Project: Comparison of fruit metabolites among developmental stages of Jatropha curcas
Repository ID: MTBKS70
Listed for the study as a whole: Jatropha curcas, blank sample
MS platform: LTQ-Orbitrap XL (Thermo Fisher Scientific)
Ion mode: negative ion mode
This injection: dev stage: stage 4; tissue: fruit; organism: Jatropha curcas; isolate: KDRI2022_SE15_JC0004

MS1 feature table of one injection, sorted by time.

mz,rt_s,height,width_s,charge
713.264,1383,1.3e5,9,1
419.227,1385,3.0e5,10,1
537.123,1385,1.2e5,10,-
905.009,1385,8.1e4,7,-
625.175,1386,1.9e5,7,-
579.170,1386,1.8e5,9,-
531.149,1386,9.7e4,9,-
670.197,1388,3.5e5,7,1
868.294,1388,3.2e5,9,1
739.154,1388,2.5e5,9,1
555.162,1388,2.4e5,12,-
415.196,1388,1.7e5,14,-
821.191,1388,1.6e5,9,-
357.133,1388,1.5e5,9,-
582.181,1388,1.4e5,9,-
557.160,1388,9.0e4,9,-
537.196,1388,8.9e4,9,-
553.227,1388,7.9e4,7,-
507.113,1390,1.2e5,9,-
879.160,1392,5.8e5,9,1
926.263,1392,3.1e5,9,1
613.131,1392,1.8e5,9,-
797.123,1392,1.5e5,10,-
799.119,1392,1.0e5,9,-
485.084,1392,9.5e4,7,-
639.264,1392,8.7e4,7,-
798.215,1392,8.0e4,7,-
449.107,1393,4.5e5,9,1
495.113,1393,3.9e5,9,1
1137.088,1393,1.1e5,9,-
433.113,1393,9.6e4,12,-
475.217,1395,5.2e5,9,1
557.178,1395,1.0e5,9,-
723.305,1397,8.4e4,7,-
519.149,1399,4.7e5,9,1
565.154,1399,2.2e5,9,1
581.185,1399,1.2e5,9,-
482.040,1400,4.7e5,14,2
665.243,1400,3.5e5,9,1
539.248,1400,1.5e5,12,-
1161.087,1400,1.1e5,14,1
491.045,1402,6.4e5,14,2
738.325,1402,1.7e5,9,-
425.193,1402,1.3e5,9,-
609.185,1402,1.1e5,7,-
965.085,1402,1.1e5,18,1
568.040,1402,1.0e5,9,2
1029.103,1404,9.2e4,16,1
793.290,1406,4.2e5,11,1
365.144,1406,1.5e5,11,-
377.159,1406,1.2e5,9,-
685.269,1406,8.2e4,11,-
580.040,1406,8.0e4,9,-
566.168,1407,8.3e4,12,-
579.170,1409,3.5e5,11,1
289.082,1409,1.0e5,11,-
245.092,1411,1.5e5,9,-
1043.081,1411,1.1e5,12,-
209.055,1411,9.1e4,34,-
761.264,1413,1.1e5,11,-
967.380,1414,2.0e5,18,1
503.175,1414,9.9e4,9,-
710.294,1414,9.0e4,9,-
345.074,1416,1.1e5,9,-
658.205,1416,1.1e5,9,-
397.162,1416,7.4e4,7,-
391.139,1416,7.4e4,11,-
345.170,1418,1.6e5,9,-
922.341,1418,8.9e4,19,-
575.117,1418,7.6e4,9,-
619.237,1420,5.2e5,14,1
573.232,1420,3.2e5,11,1
350.109,1420,8.4e4,70,-
590.051,1420,7.6e4,16,-
393.191,1421,2.5e5,7,1
1011.092,1421,1.4e5,19,1
171.066,1423,1.2e5,12,-
518.086,1423,1.0e5,9,-
415.196,1425,1.4e5,11,1
659.123,1425,9.8e4,7,-
720.315,1427,3.8e5,11,1
407.183,1427,3.6e5,9,1
591.175,1427,2.9e5,11,1
565.191,1427,2.1e5,9,1
434.202,1427,2.0e5,11,-
435.128,1427,1.1e5,9,-
601.154,1429,1.1e5,11,-
199.113,1430,7.9e4,62,-
455.212,1432,4.0e5,7,1
793.290,1432,3.0e5,11,1
279.090,1434,4.5e5,11,1
756.248,1434,1.1e5,12,-
439.065,1434,1.0e5,11,-
823.299,1434,8.8e4,7,-
391.139,1436,9.2e4,7,-
451.039,1437,3.2e5,14,2
163.040,1437,2.4e5,9,-
460.045,1437,1.5e5,12,2
453.055,1439,1.9e5,11,-
907.118,1439,1.8e5,9,-
663.191,1439,9.0e4,16,-
531.149,1441,1.4e5,9,-
447.092,1441,8.5e4,14,-
631.238,1441,8.5e4,9,-
219.051,1441,8.0e4,58,-
415.102,1443,6.5e5,9,1
427.160,1443,1.7e5,11,-
455.212,1444,4.1e5,9,-
929.366,1444,2.6e5,9,1
747.284,1444,1.2e5,9,-
450.993,1446,1.5e5,9,-
479.191,1448,1.6e5,9,-
580.040,1448,7.4e4,11,-
1161.087,1450,1.1e5,9,1
617.113,1452,1.4e5,9,-
183.029,1453,3.5e5,18,-
979.569,1455,2.8e5,9,-
961.054,1455,1.4e5,11,1
599.014,1455,1.3e5,12,2
466.027,1455,9.1e4,9,2
1328.173,1455,7.5e4,11,1
480.024,1457,4.5e5,12,2
1015.043,1457,4.1e5,11,1
761.264,1457,1.1e5,11,1
507.018,1457,1.0e5,11,2
350.109,1459,9.3e4,30,-
667.259,1460,4.7e5,11,1
303.050,1460,3.3e5,9,-
405.175,1460,9.2e4,11,-
652.158,1462,7.8e4,9,-
688.258,1462,7.8e4,11,-
673.211,1466,1.1e5,11,-
529.191,1467,2.5e5,11,1
481.133,1467,2.5e5,7,-
361.186,1467,8.4e4,12,-
683.144,1469,3.1e5,9,1
377.050,1469,1.6e5,11,2
1011.092,1469,1.5e5,42,-
791.084,1469,8.5e4,7,-
476.058,1469,8.2e4,11,-
199.113,1469,7.8e4,44,-
601.227,1471,3.8e5,11,1
907.118,1471,3.6e5,9,1
670.197,1471,2.1e5,9,1
495.221,1471,1.4e5,9,-
264.967,1473,7.3e5,248,-
633.253,1473,8.3e4,9,-
649.211,1475,2.3e5,9,1
793.290,1475,1.7e5,7,1
417.212,1475,1.5e5,7,-
1161.088,1475,1.4e5,19,-
747.284,1475,1.0e5,7,-
437.053,1476,2.4e5,9,-
580.040,1476,1.1e5,16,2
321.024,1478,8.3e4,11,-
1162.090,1480,9.7e4,21,-
388.212,1480,8.1e4,7,-
505.227,1482,8.5e4,9,-
631.238,1483,1.3e5,9,1
263.019,1483,7.9e4,9,-
649.248,1485,6.3e5,11,1
603.243,1485,4.7e5,11,1
952.351,1485,1.2e5,9,1
279.123,1485,1.1e5,9,-
581.185,1485,1.1e5,16,-
181.087,1485,8.8e4,9,-
325.128,1485,7.8e4,7,-
339.217,1487,5.9e5,11,1
907.117,1487,3.5e5,9,1
460.072,1487,1.6e5,11,-
713.155,1487,1.5e5,9,-
433.053,1489,2.3e5,9,-
746.185,1489,9.9e4,11,-
617.045,1489,8.4e4,11,-
791.274,1490,2.0e5,11,1
493.227,1490,1.2e5,11,-
745.269,1490,9.0e4,9,-
661.398,1497,8.7e4,102,-
1275.467,1501,7.8e4,16,1
649.248,1503,4.2e5,11,-
437.053,1505,2.1e5,11,-
180.989,1506,3.7e5,46,-
411.097,1506,1.2e5,480,-
756.248,1506,7.6e4,14,-
244.985,1508,7.1e5,42,-
679.258,1508,1.2e5,9,-
633.253,1508,1.2e5,9,-
199.110,1510,7.7e4,39,-
697.138,1512,8.6e4,9,-
493.227,1512,8.6e4,12,-
649.211,1513,1.7e5,9,-
699.217,1515,1.0e5,101,-
609.217,1517,2.3e5,9,1
649.248,1519,7.1e5,11,1
509.201,1519,5.5e5,9,1
603.242,1519,2.2e5,11,1
791.274,1520,1.5e5,11,1
952.351,1520,8.4e4,11,-
395.110,1526,2.7e5,370,-
535.274,1527,3.4e5,11,1
551.211,1527,8.9e4,7,-
515.248,1531,4.0e5,9,1
199.105,1531,7.8e4,51,-
913.348,1533,1.1e5,9,1
119.035,1536,1.9e5,286,-
977.050,1536,1.1e5,12,1
162.049,1536,7.7e4,55,-
187.097,1538,3.7e5,12,1
488.022,1542,9.4e4,14,-
199.106,1542,7.6e4,9,-
415.102,1543,9.5e4,7,-
496.073,1543,9.3e4,9,-
743.253,1543,8.6e4,9,-
694.278,1545,1.3e5,11,-
691.346,1545,1.1e5,7,-
797.300,1545,1.1e5,23,1
565.138,1545,9.3e4,7,-
408.165,1547,2.6e5,9,1
197.081,1547,1.5e5,9,-
177.040,1547,1.3e5,64,-
208.054,1547,1.1e5,34,-
133.014,1549,4.1e5,337,-
641.243,1549,1.2e5,7,-
601.118,1550,1.7e5,9,1
239.128,1550,1.1e5,14,-
541.074,1552,6.3e5,11,1
1047.178,1552,2.2e5,7,-
670.197,1552,1.3e5,11,-
635.064,1552,7.9e4,11,-
725.066,1554,5.8e5,11,1
568.092,1554,2.7e5,11,1
481.068,1554,2.2e5,9,2
493.227,1554,1.2e5,11,-
1360.311,1554,1.0e5,9,1
1231.169,1554,9.2e4,7,-
963.144,1554,9.2e4,11,1
495.222,1556,1.1e5,7,-
571.070,1559,2.6e5,175,-
222.956,1561,6.6e5,896,-
208.063,1561,1.7e5,132,-
199.099,1563,7.7e4,9,-
555.221,1565,6.1e5,9,1
745.269,1565,1.9e5,9,-
1027.434,1565,1.2e5,16,-
904.330,1565,1.0e5,11,1
444.921,1565,9.3e4,88,-
591.198,1565,7.9e4,7,-
455.097,1566,2.7e5,9,1
409.091,1566,1.0e5,9,-
493.227,1570,2.6e5,14,-
377.159,1572,1.7e5,9,-
941.341,1572,9.6e4,14,1
411.165,1573,1.3e5,9,-
199.100,1573,7.5e4,99,-
715.258,1577,2.2e5,9,1
471.092,1577,1.6e5,7,-
469.227,1577,7.8e4,12,-
601.227,1579,6.8e5,11,1
281.105,1579,7.4e4,9,-
291.134,1580,2.2e5,12,-
1114.420,1580,9.3e4,18,1
617.222,1580,7.5e4,9,-
507.207,1586,7.9e4,5,-
1113.416,1591,1.6e5,19,-
537.290,1593,1.2e5,11,-
257.175,1593,8.8e4,83,-
1143.427,1595,1.5e5,19,1
493.227,1595,1.3e5,16,1
174.956,1596,7.6e4,67,-
851.333,1598,1.2e5,19,-
805.327,1600,2.8e5,23,1
783.496,1602,2.2e5,7,-
112.985,1603,1.5e5,335,-
495.149,1609,1.3e5,9,-
507.206,1609,8.8e4,9,-
442.924,1610,4.8e5,311,-
384.078,1610,3.3e5,471,-
441.930,1610,1.8e5,157,-
439.933,1610,1.4e5,175,-
361.165,1610,1.0e5,9,-
256.935,1610,9.0e4,28,-
144.992,1610,7.5e4,35,-
493.227,1614,1.5e5,14,-
827.311,1618,2.5e5,18,1
697.248,1625,1.5e5,7,1
539.211,1626,1.3e5,7,-
401.021,1626,1.2e5,134,-
147.030,1626,1.1e5,41,-
615.242,1633,1.5e5,11,1
345.133,1633,1.4e5,11,1
1009.077,1635,7.4e4,12,-
128.959,1639,1.2e5,58,-
129.019,1642,9.0e4,23,-
880.688,1642,8.7e4,19,-
199.098,1642,7.4e4,67,-
805.201,1649,1.6e5,11,1
648.228,1649,8.4e4,7,-
934.341,1651,2.9e5,11,1
621.208,1651,2.1e5,9,1
227.065,1655,9.7e4,37,-
572.064,1656,1.7e5,18,-
199.101,1660,7.4e4,11,-
615.242,1669,1.4e5,9,1
661.248,1669,8.9e4,7,-
349.098,1674,8.0e4,12,-
563.175,1676,1.6e5,11,1
598.278,1676,1.5e5,7,-
857.321,1676,9.6e4,14,1
553.206,1683,1.1e5,11,-
599.211,1685,9.3e4,7,-
531.280,1685,7.7e4,9,-
631.237,1688,5.9e5,11,1
585.232,1688,3.4e5,11,1
934.340,1690,7.9e4,11,-
376.129,1695,1.1e5,16,-
857.321,1697,2.1e5,11,1
599.211,1699,1.3e5,9,-
483.243,1702,1.1e5,7,-
164.950,1706,2.4e5,387,-
857.321,1720,1.0e5,9,1
128.035,1722,1.0e5,14,-
223.045,1723,9.3e4,26,-
613.227,1723,8.4e4,9,-
825.295,1729,7.5e4,23,-
180.059,1730,2.0e5,688,-
583.216,1732,2.1e5,11,-
838.302,1736,1.2e5,9,1
1136.657,1741,7.8e4,32,-
199.098,1741,7.6e4,32,-
577.688,1743,7.3e4,12,-
1165.483,1746,1.5e5,12,1
583.216,1750,2.5e5,9,1
322.122,1753,2.0e5,572,-
699.216,1753,1.2e5,14,-
660.396,1755,3.3e5,893,-
447.250,1755,9.6e4,72,-
174.956,1755,7.6e4,49,-
1135.654,1757,1.3e5,215,-
199.095,1757,7.4e4,11,-
199.097,1775,7.7e4,47,-
809.300,1780,3.3e5,9,1
581.201,1785,1.2e5,11,-
350.108,1789,8.2e4,65,-
629.222,1790,1.7e5,11,1
583.216,1790,1.2e5,11,-
571.287,1796,1.9e5,63,-
363.193,1799,5.6e5,9,1
507.279,1799,1.2e5,10,-
547.185,1801,5.2e5,10,1
655.440,1801,3.8e5,9,1
390.212,1801,3.1e5,10,1
211.133,1801,1.2e5,10,-
229.144,1801,8.5e4,10,-
183.004,1810,7.8e4,21,-
1099.676,1813,7.8e4,31,-
264.967,1815,5.1e5,14,1
193.035,1815,2.6e5,9,-
125.024,1815,2.2e5,233,-
809.300,1815,2.2e5,11,1
215.032,1815,2.0e5,11,-
476.277,1817,1.4e5,30,-
329.029,1817,1.2e5,9,-
535.274,1824,1.4e5,9,-
149.045,1829,1.4e5,286,-
416.088,1829,1.2e5,194,-
350.109,1831,9.4e4,16,-
643.276,1833,1.1e5,7,1
968.380,1843,2.6e5,11,1
1281.511,1843,2.5e5,7,1
1152.371,1843,1.7e5,9,1
163.957,1850,1.2e5,254,-
443.927,1850,1.0e5,16,-
423.001,1856,1.5e5,12,-
199.093,1857,7.6e4,48,-
962.495,1863,2.5e5,504,-
699.217,1864,7.8e4,37,-
199.095,1873,7.9e4,32,-
399.024,1877,1.9e5,521,-
678.340,1879,3.0e5,11,1
549.201,1879,1.6e5,12,-
551.198,1879,1.2e5,11,-
392.228,1879,9.1e4,11,-
365.209,1880,1.5e5,11,-
535.274,1882,1.8e5,9,1
386.075,1893,9.3e4,16,-
128.035,1894,8.2e4,71,-
865.294,1896,1.7e5,725,-
327.217,1902,2.2e5,14,1
363.180,1902,1.5e5,11,-
423.250,1902,1.0e5,65,-
242.175,1903,2.4e5,11,-
699.205,1917,1.3e5,353,-
143.035,1919,2.2e5,900,-
479.240,1924,8.1e4,76,-
435.240,1926,9.7e4,25,-
152.995,1944,2.3e5,88,-
782.343,1951,3.0e5,64,1
653.203,1951,1.4e5,65,-
655.200,1951,7.9e4,64,-
199.094,1962,7.7e4,69,-
